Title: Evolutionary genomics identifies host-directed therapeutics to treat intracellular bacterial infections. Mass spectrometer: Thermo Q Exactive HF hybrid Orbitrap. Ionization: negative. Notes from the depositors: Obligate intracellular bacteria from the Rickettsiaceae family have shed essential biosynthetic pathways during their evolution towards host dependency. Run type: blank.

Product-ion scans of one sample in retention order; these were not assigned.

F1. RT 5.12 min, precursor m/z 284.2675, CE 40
strong (>30%): 284.2680
weak (<5%): 190.0589 125.1041 124.9290 76.9542

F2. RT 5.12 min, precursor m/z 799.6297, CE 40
strong (>30%): 61.9871
medium (5-30%): 722.6086 301.7986 78.9576

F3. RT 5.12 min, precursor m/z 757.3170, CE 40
strong (>30%): 61.9870
medium (5-30%): 231.4915 124.8335 120.2804 89.8829 66.4348 59.7053 54.4544

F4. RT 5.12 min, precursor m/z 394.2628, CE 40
strong (>30%): 301.7890 61.9872
medium (5-30%): 279.7466 159.0372 116.8853

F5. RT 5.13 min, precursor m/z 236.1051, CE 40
strong (>30%): 236.1052 177.0915
medium (5-30%): 223.1789 212.2425 192.1146 148.0523 109.9555 99.0901 61.9873

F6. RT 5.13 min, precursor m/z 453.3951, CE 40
strong (>30%): 453.3942 83.0490 81.0334
medium (5-30%): 310.1844 301.7945 89.9490 51.9710

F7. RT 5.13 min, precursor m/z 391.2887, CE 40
strong (>30%): 59.0125

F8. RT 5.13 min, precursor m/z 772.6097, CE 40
strong (>30%): 722.6143 301.7758 168.0424 78.9579
medium (5-30%): 274.2683 112.0067 61.9870

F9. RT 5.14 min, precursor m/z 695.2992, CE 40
strong (>30%): 301.7791 193.2088 61.9872 50.7212
medium (5-30%): 200.5269 127.2080 125.3242 100.7070 85.4659 59.8698

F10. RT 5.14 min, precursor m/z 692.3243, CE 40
strong (>30%): 301.7903 59.0126
medium (5-30%): 655.0549 396.8992 301.1162 272.1949 101.8781 100.0484

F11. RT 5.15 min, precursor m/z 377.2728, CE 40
strong (>30%): 301.7886 220.0536 168.0278 83.2327 54.5983

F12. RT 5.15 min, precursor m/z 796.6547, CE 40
strong (>30%): 722.6170 78.9578
medium (5-30%): 168.0422
weak (<5%): 59.0124

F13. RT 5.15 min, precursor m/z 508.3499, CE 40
strong (>30%): 301.7853 61.9871
medium (5-30%): 488.7881 394.8104 243.1907 103.8558 60.9093 59.0126 56.9647

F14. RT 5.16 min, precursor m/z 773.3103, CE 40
strong (>30%): 61.9870
medium (5-30%): 723.6183 301.8056 78.9578

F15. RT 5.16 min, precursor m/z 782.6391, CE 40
strong (>30%): 722.6177 78.9578
medium (5-30%): 168.0423

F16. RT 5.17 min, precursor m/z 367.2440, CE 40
strong (>30%): 313.9717 301.7838

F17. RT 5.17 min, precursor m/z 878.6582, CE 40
strong (>30%): 301.8088 301.7694 141.0157
medium (5-30%): 848.9245 722.6148 691.6560 442.6982 278.0138

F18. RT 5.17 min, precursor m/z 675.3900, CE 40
strong (>30%): 301.8027 61.9870
medium (5-30%): 621.2964 349.1682 206.0389 187.8535 177.9981

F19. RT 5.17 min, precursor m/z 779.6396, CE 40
strong (>30%): 722.6188 301.8095 192.5708 84.2710 78.9578 58.8729 58.8661

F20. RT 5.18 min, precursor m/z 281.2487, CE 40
strong (>30%): 281.2485
weak (<5%): 70.3104

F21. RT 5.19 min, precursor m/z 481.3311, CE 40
strong (>30%): 301.7784 142.5213 119.3610 107.4539 97.8504 86.0251 75.0076
medium (5-30%): 59.5902

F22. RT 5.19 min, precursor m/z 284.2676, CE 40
strong (>30%): 284.2676
medium (5-30%): 192.9128
weak (<5%): 101.0258 62.0934 51.9171

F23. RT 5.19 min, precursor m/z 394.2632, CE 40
strong (>30%): 301.8024 61.9870
medium (5-30%): 230.7560 100.0198

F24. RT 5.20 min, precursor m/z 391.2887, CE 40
strong (>30%): 59.0126

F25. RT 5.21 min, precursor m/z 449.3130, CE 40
strong (>30%): 301.8036 226.9617 207.7602 201.8140 174.0508 171.8855 59.9387 57.0497

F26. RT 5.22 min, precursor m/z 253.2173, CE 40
strong (>30%): 253.2171
weak (<5%): 161.9691

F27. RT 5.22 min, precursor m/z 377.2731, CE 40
strong (>30%): 356.8713 351.7013 301.7779 172.2164 54.9639

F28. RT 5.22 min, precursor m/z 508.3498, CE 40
strong (>30%): 61.9870
medium (5-30%): 301.7823 254.2125 178.5653 116.7768 96.8387 52.1742

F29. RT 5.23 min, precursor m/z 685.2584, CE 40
strong (>30%): 61.9870
medium (5-30%): 301.7945 215.6613 142.8024 100.5769 63.0370 59.2441

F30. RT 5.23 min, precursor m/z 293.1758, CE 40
strong (>30%): 293.1776 236.1051 221.1542 220.1454 193.1588 96.9588
medium (5-30%): 274.8802 249.1865 205.1225 192.1151 177.0913 163.1971 144.8720 136.0886 135.8230 79.9563

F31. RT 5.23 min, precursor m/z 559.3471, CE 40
strong (>30%): 530.0135 301.7944 216.7743 112.9847 99.8846 68.9948

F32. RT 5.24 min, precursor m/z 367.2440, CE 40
strong (>30%): 301.7852 149.0158 61.9867
medium (5-30%): 81.8889

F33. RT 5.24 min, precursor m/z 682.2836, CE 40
strong (>30%): 59.0126
medium (5-30%): 82.3468 54.7286

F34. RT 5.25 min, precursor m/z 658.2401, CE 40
strong (>30%): 369.2536 301.7893 208.2317 192.8370 61.9872

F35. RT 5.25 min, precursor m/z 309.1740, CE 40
strong (>30%): 309.1739 96.9589
medium (5-30%): 301.8009 217.0802 139.8476 117.8704

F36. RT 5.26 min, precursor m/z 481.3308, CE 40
strong (>30%): 301.7932
medium (5-30%): 384.3986 201.8357 122.9901 103.8974

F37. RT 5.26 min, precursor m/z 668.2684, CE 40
strong (>30%): 331.1051 301.7820 218.0202

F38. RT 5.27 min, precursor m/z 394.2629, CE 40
strong (>30%): 61.9871
medium (5-30%): 301.8068 301.7740 225.0845 59.0126

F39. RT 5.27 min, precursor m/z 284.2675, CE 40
strong (>30%): 284.2677
weak (<5%): 254.0433 215.1843 186.2290

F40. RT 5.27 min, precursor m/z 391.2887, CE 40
strong (>30%): 59.0125
